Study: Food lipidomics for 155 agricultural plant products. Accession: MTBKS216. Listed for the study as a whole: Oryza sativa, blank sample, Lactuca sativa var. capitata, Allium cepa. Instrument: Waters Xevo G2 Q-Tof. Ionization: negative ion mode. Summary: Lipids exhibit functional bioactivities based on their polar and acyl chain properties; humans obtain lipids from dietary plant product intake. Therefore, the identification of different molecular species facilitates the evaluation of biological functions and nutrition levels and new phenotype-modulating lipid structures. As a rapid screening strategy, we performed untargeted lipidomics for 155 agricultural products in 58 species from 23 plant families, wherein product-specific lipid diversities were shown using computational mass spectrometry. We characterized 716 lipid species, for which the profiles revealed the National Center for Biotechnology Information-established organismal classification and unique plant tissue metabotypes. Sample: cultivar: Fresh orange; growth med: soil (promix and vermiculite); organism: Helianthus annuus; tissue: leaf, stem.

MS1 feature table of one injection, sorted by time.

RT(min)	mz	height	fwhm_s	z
7.91	698.488	2.0e2	3	-
7.91	1119.892	3.2e2	3	-
7.91	324.707	2.7e2	2	-
7.91	791.419	2.7e2	2	-
7.91	187.938	1.5e2	3	-
7.92	758.467	1.8e2	2	-
7.92	144.883	3.7e2	7	-
7.93	182.834	1.6e2	2	-
7.93	199.810	1.6e2	5	-
7.93	673.475	4.3e2	3	-
7.93	870.602	2.4e2	2	-
7.93	199.802	2.2e2	2	-
7.93	485.286	2.1e2	3	-
7.93	127.051	1.6e2	2	-
7.93	1261.753	1.5e2	2	-
7.94	962.755	2.5e2	3	-
7.94	148.051	1.8e2	2	-
7.94	871.617	1.6e2	2	-
7.94	1119.905	3.7e2	2	-
7.94	195.812	2.6e2	3	-
7.94	101.936	1.7e2	4	-
7.94	159.980	1.5e2	2	-
7.95	197.812	3.3e2	2	-
7.95	734.465	2.3e2	2	-
7.95	694.460	4.8e2	2	-
7.95	134.036	2.1e2	5	-
7.96	670.458	2.2e2	4	-
7.96	963.762	2.8e2	3	-
7.97	120.057	1.5e2	2	-
7.97	769.424	2.7e2	2	-
7.97	171.947	2.4e2	2	-
7.97	793.414	1.6e2	2	-
7.98	197.804	4.6e2	1	-
7.98	697.480	3.7e2	2	-
7.98	322.717	2.6e2	5	-
7.98	771.399	2.0e2	2	-
7.98	139.008	2.5e2	2	-
7.98	767.427	2.5e2	3	-
7.99	937.526	2.4e2	2	-
7.99	136.050	2.3e2	2	-
7.99	870.630	2.9e2	5	-
7.99	201.958	1.9e2	3	-
8.00	148.052	1.7e2	2	-
8.00	1117.902	3.4e2	2	-
8.00	101.932	2.0e2	3	-
8.01	669.449	5.6e2	3	-
8.01	123.055	3.2e2	2	-
8.01	938.523	2.7e2	6	-
8.01	962.780	1.9e2	2	-
8.01	113.002	1.6e2	3	-
8.02	1117.884	2.9e2	1	-
8.02	769.428	2.9e2	2	-
8.03	137.010	1.6e2	2	-
8.03	176.847	6.6e2	2	-
8.03	187.944	2.0e2	2	-
8.03	1445.954	1.6e2	1	-
8.03	697.486	4.8e2	2	-
8.03	142.875	1.9e2	1	-
8.04	692.442	4.4e2	2	-
8.04	758.460	2.1e2	2	-
8.05	696.477	6.2e2	3	-
8.06	144.883	2.1e2	2	-
8.06	699.487	1.8e2	3	-
8.06	106.042	2.8e2	1	-
8.06	756.448	2.0e2	2	-
8.06	791.428	1.6e2	4	-
8.06	697.476	4.5e2	2	-
8.06	670.461	2.4e2	2	-
8.07	322.713	2.1e2	2	-
8.07	1448.953	1.5e2	2	-
8.07	696.463	5.3e2	2	-
8.07	673.485	2.8e2	2	-
8.07	144.887	2.0e2	2	-
8.07	972.787	1.6e2	2	-
8.08	669.452	7.1e2	5	-
8.08	123.054	4.2e2	1	-
8.08	823.408	1.7e2	2	-
8.08	937.534	3.1e2	2	1
8.09	694.450	6.1e2	2	-
8.09	670.444	3.4e2	2	-
8.09	124.056	2.8e2	3	-
8.09	952.530	1.8e2	2	-
8.09	231.933	1.8e2	1	-
8.09	672.465	6.6e2	6	1
8.09	674.474	3.0e2	3	-
8.09	734.470	2.4e2	2	-
8.10	697.485	4.0e2	4	-
8.10	157.931	2.9e2	2	-
8.11	112.998	2.2e2	2	-
8.11	106.040	1.7e2	4	-
8.11	137.012	3.0e2	2	-
8.11	199.809	2.6e2	2	-
8.11	758.465	1.7e2	3	-
8.11	144.882	3.4e2	2	-
8.11	221.844	2.4e2	2	-
8.12	575.578	5.7e2	6	-
8.12	187.942	1.9e2	4	-
8.13	576.581	3.8e2	4	-
8.13	197.809	3.2e2	8	-
8.13	128.036	3.2e2	2	-
8.13	144.879	2.9e2	4	-
8.13	791.417	2.3e2	2	-
8.13	756.449	4.2e2	2	-
8.13	322.716	2.4e2	2	-
8.13	106.044	2.0e2	2	-
8.13	670.459	2.5e2	3	-
8.13	148.052	1.9e2	2	-
8.14	870.627	2.7e2	3	-
8.14	136.052	2.3e2	2	-
8.14	698.496	3.5e2	2	-
8.14	219.847	2.6e2	3	-
8.14	1447.945	2.4e2	2	-
8.15	793.429	2.7e2	2	-
8.15	146.962	1.8e2	2	-
8.16	180.840	7.3e2	18	-
8.16	698.481	2.4e2	4	-
8.16	101.932	1.9e2	1	-
8.16	1446.957	1.7e2	3	-
8.16	142.883	2.0e2	3	-
8.16	123.059	2.0e2	3	-
8.17	124.053	1.6e2	4	-
8.18	697.475	4.6e2	2	-
8.20	691.447	5.2e2	2	-
8.20	985.814	2.6e2	2	-
8.20	1445.940	2.5e2	2	-
8.20	139.008	2.2e2	3	-
8.20	199.805	1.6e2	6	-
8.20	144.885	2.8e2	5	-
8.20	137.010	2.6e2	3	-
8.21	125.036	1.9e2	2	-
8.21	694.452	6.1e2	4	-
8.21	197.806	5.0e2	2	-
8.21	939.533	2.3e2	1	-
8.21	697.458	1.5e2	2	-
8.22	694.462	4.6e2	3	-
8.22	485.290	2.1e2	4	-
8.22	187.938	2.0e2	1	-
8.22	691.433	3.3e2	2	-
8.22	769.438	2.4e2	2	-
8.22	985.805	1.6e2	2	-
8.23	199.808	2.0e2	2	-
8.23	159.972	1.6e2	1	-
8.24	322.716	3.0e2	4	-
8.24	123.018	2.5e2	2	-
8.25	691.439	3.5e2	3	-
8.25	791.421	2.3e2	4	-
8.25	110.036	1.9e2	1	-
8.25	673.475	2.2e2	4	-
8.26	697.482	5.0e2	3	-
8.26	696.456	2.9e2	1	-
8.26	187.942	2.1e2	3	-
8.26	142.883	2.1e2	4	-
8.26	985.823	1.7e2	2	-
8.26	793.446	1.6e2	1	-
8.27	758.464	1.9e2	1	-
8.27	1447.923	1.7e2	2	-
8.28	181.936	1.6e2	2	-
8.28	245.951	1.5e2	2	-
8.29	937.540	4.5e2	1	-
8.29	144.879	3.9e2	4	-
8.29	123.054	2.1e2	1	-
8.30	176.845	7.2e2	4	-
8.30	138.018	1.8e2	3	-
8.30	729.420	1.6e2	3	-
8.31	136.053	1.8e2	3	-
8.31	939.533	1.7e2	1	-
8.31	756.437	1.5e2	3	-
8.32	697.484	3.5e2	4	-
8.32	673.471	2.9e2	5	-
8.32	691.437	2.5e2	3	-
8.32	694.445	3.7e2	3	-
8.32	563.576	3.2e2	2	-
8.32	769.435	2.0e2	4	-
8.32	123.057	1.9e2	2	-
8.32	142.883	2.4e2	2	-
8.32	101.932	2.0e2	3	-
8.33	791.416	1.8e2	2	-
8.34	672.472	4.8e2	7	-
8.34	197.810	2.7e2	1	-
8.34	110.034	2.6e2	2	-
8.35	162.895	1.5e2	2	-
8.35	106.042	2.7e2	3	-
8.35	134.037	3.6e2	3	-
8.36	669.448	7.3e2	4	-
8.36	670.435	3.2e2	2	-
8.36	938.519	2.0e2	4	-
8.36	144.883	2.5e2	4	-
8.36	758.470	2.2e2	5	-
8.36	159.980	2.2e2	3	-
8.36	754.422	1.6e2	2	-
8.36	951.524	1.5e2	2	-
8.36	187.939	1.5e2	3	-
8.37	756.446	2.6e2	3	-
8.38	1443.964	2.6e2	2	-
8.38	219.847	3.9e2	2	-
8.38	122.034	1.7e2	2	-
8.39	670.450	2.4e2	2	-
8.40	699.490	3.8e2	1	-
8.40	739.460	1.6e2	1	-
8.40	169.878	1.5e2	2	-
8.41	120.056	3.0e2	2	-
8.41	1022.837	2.2e2	3	-
8.41	195.810	1.5e2	2	-
8.41	121.040	1.6e2	2	-
8.41	938.539	1.6e2	1	-
8.42	144.882	4.8e2	1	-
8.42	673.486	3.8e2	3	-
8.42	101.934	2.4e2	2	-
8.42	124.049	2.0e2	3	-
8.42	1011.801	1.6e2	2	-
8.43	870.614	2.9e2	2	-
8.43	1021.814	2.7e2	3	-
8.43	1000.827	1.7e2	3	-
8.43	735.472	2.3e2	2	-
8.43	692.440	1.8e2	3	-
8.44	123.058	2.3e2	2	-
8.44	669.452	6.7e2	3	-
8.44	770.416	3.5e2	1	-
8.44	197.809	3.2e2	5	-
8.44	182.836	2.1e2	1	-
8.45	320.716	2.8e2	3	-
8.45	159.974	1.9e2	2	-
8.45	937.520	2.5e2	1	-
8.45	999.828	2.1e2	4	-
8.45	137.010	2.0e2	3	-
8.46	148.049	1.8e2	2	-
8.46	134.033	1.5e2	2	-
8.46	137.035	2.1e2	3	-
8.47	691.432	3.1e2	3	-
8.47	793.423	2.7e2	3	-
8.47	157.930	2.8e2	2	-
8.47	195.813	2.7e2	4	-
8.47	197.806	2.4e2	1	-
8.47	142.888	1.7e2	3	-
8.47	125.032	1.7e2	3	-
8.47	603.613	1.7e2	2	-
8.48	938.533	1.8e2	2	-
8.48	123.055	1.7e2	2	-
8.49	870.624	2.0e2	5	-
8.50	697.474	5.2e2	2	-
8.50	691.442	2.1e2	2	-
8.50	672.468	6.5e2	5	-
8.50	144.883	3.2e2	3	-
8.51	181.941	2.4e2	2	-
8.51	734.455	2.0e2	3	-
8.52	791.425	3.4e2	2	-
8.52	123.057	2.2e2	4	-
8.52	320.715	2.1e2	5	-
8.52	137.036	1.9e2	4	-
8.52	187.942	1.7e2	4	-
8.53	101.936	3.5e2	3	-
8.53	136.047	3.3e2	2	-
8.53	174.958	1.5e2	2	-
8.53	691.423	4.5e2	2	-
8.53	127.052	1.6e2	3	-
8.54	221.844	1.6e2	2	-
8.55	197.811	3.3e2	3	-
8.55	124.051	1.7e2	3	-
8.55	769.435	2.2e2	2	-
8.55	670.451	1.8e2	2	-
8.55	148.050	1.5e2	2	-
8.56	698.481	4.2e2	4	-
8.56	694.447	3.1e2	4	-
8.56	601.601	1.7e2	1	-
8.56	692.453	1.6e2	2	-
8.57	142.884	3.9e2	1	-
8.57	195.813	3.2e2	1	-
8.58	870.619	2.3e2	2	-
8.59	670.460	2.7e2	3	-
8.60	673.480	6.8e2	1	-
8.60	138.030	1.5e2	2	-
8.61	187.941	2.5e2	2	-
8.61	134.035	2.4e2	2	-
8.62	604.619	2.8e2	2	-
8.62	670.453	3.8e2	2	-
8.62	870.622	2.6e2	1	-
8.63	124.051	4.0e2	1	-
8.63	197.807	2.4e2	2	-
8.63	951.513	1.7e2	2	-
8.63	144.878	1.7e2	2	-
8.64	226.895	2.0e2	2	-
8.64	756.440	2.0e2	2	-
8.64	699.491	1.6e2	2	-
8.64	123.057	1.5e2	5	-
8.64	691.434	5.6e2	6	-
8.64	757.447	1.6e2	2	-
8.65	758.455	3.6e2	2	-
8.65	789.413	2.3e2	2	-
8.65	125.037	1.6e2	1	-
8.66	734.462	3.8e2	1	-
8.66	106.041	2.5e2	4	-
8.66	320.717	2.2e2	4	-
8.66	148.053	2.1e2	2	-
8.66	771.408	1.5e2	3	-
8.67	791.430	2.4e2	2	-
8.67	167.877	2.2e2	2	-
8.68	113.002	2.0e2	1	-
8.69	698.489	3.3e2	3	-
8.69	951.502	2.4e2	2	-
8.69	939.533	1.9e2	3	-
8.69	124.052	1.5e2	3	-
8.70	756.434	2.2e2	2	-
8.70	769.446	2.2e2	2	-
8.70	197.810	2.2e2	3	-
8.71	697.482	5.9e2	2	-
8.71	691.439	4.7e2	3	-
8.71	937.544	3.5e2	2	-
8.71	134.037	1.6e2	2	-
8.71	673.477	2.8e2	3	-
8.71	618.631	2.9e2	5	-
8.72	670.454	3.4e2	4	-
8.72	106.042	2.2e2	3	-
8.72	698.475	1.5e2	1	-
8.73	618.617	5.3e2	2	-
8.73	734.458	3.2e2	5	-
8.73	197.807	2.7e2	1	-
8.73	182.838	2.3e2	2	-
8.73	136.050	2.0e2	1	-
8.74	937.526	3.9e2	1	-
8.74	142.880	2.0e2	2	-
8.74	320.715	3.7e2	1	-
8.74	144.885	1.7e2	3	-
8.75	694.463	4.8e2	2	-
8.76	187.941	2.7e2	2	-
8.76	221.842	2.7e2	2	-
8.76	793.427	2.1e2	2	-
8.76	756.436	1.7e2	3	-
8.76	617.629	4.2e2	1	-
8.76	732.452	2.7e2	1	-
8.77	937.547	3.5e2	2	-
8.77	109.039	5.8e2	3	-
8.77	791.424	1.7e2	1	-
8.77	124.051	1.7e2	1	-
8.78	324.709	2.3e2	2	-
8.78	139.006	1.6e2	3	-
8.79	134.039	2.1e2	2	-
8.80	669.447	7.4e2	2	-
8.80	195.807	2.1e2	2	-
8.81	691.427	3.3e2	3	-
8.81	187.945	3.1e2	2	-
8.81	128.038	1.9e2	2	-
8.81	136.052	1.8e2	1	-
8.81	699.481	1.8e2	2	-
8.82	1049.857	5.2e2	1	-
8.82	951.507	3.4e2	2	-
8.82	101.933	2.4e2	4	-
8.83	148.053	1.7e2	1	-
8.83	187.940	2.3e2	2	-
8.83	320.724	1.9e2	2	-
8.83	673.457	1.7e2	2	-
8.83	159.976	1.6e2	2	-
8.84	697.478	6.0e2	5	-
8.84	672.471	6.0e2	9	-
8.84	769.430	3.3e2	2	-
8.84	734.467	1.9e2	2	-
8.85	756.459	2.5e2	5	-
8.85	696.470	6.3e2	13	-
8.86	144.885	1.8e2	2	-
8.86	134.894	1.6e2	3	-
8.86	320.715	2.6e2	2	-
8.86	324.712	1.5e2	3	-
8.86	1050.856	2.4e2	2	-
8.86	324.719	1.7e2	3	-
8.87	197.807	3.2e2	2	-
8.87	157.931	1.8e2	1	-
8.88	195.811	2.9e2	5	-
8.88	148.051	2.0e2	2	-
8.88	219.846	1.9e2	1	-
8.88	231.933	1.8e2	3	-
8.88	937.533	2.8e2	3	-
8.89	694.466	4.0e2	4	-
8.89	159.975	1.6e2	3	-
8.89	320.726	1.6e2	2	-
8.90	938.542	5.3e2	3	-
8.90	673.481	3.6e2	4	-
8.90	699.497	2.9e2	3	1
8.92	127.050	2.0e2	2	-
8.93	938.524	3.0e2	2	-
8.94	696.466	3.3e2	4	-
8.94	670.444	3.0e2	4	-
8.94	791.421	2.5e2	1	-
8.94	101.934	2.2e2	2	-
8.94	159.977	1.7e2	3	-
8.95	670.453	3.5e2	5	-
8.95	815.422	1.7e2	2	-
8.95	322.715	3.9e2	1	-
8.95	694.448	5.4e2	5	-
8.95	106.042	2.4e2	3	-
8.95	734.462	1.5e2	4	-
8.96	694.462	4.3e2	2	-
8.96	144.882	3.8e2	5	-
8.96	673.476	3.2e2	3	-
8.96	197.809	3.0e2	4	-
8.97	169.876	1.7e2	2	-
8.97	123.056	3.8e2	2	-
8.98	199.806	2.4e2	1	-
8.98	698.484	2.1e2	3	-
8.98	127.054	2.2e2	2	-
8.98	142.880	4.9e2	1	-
8.99	672.465	5.0e2	3	-
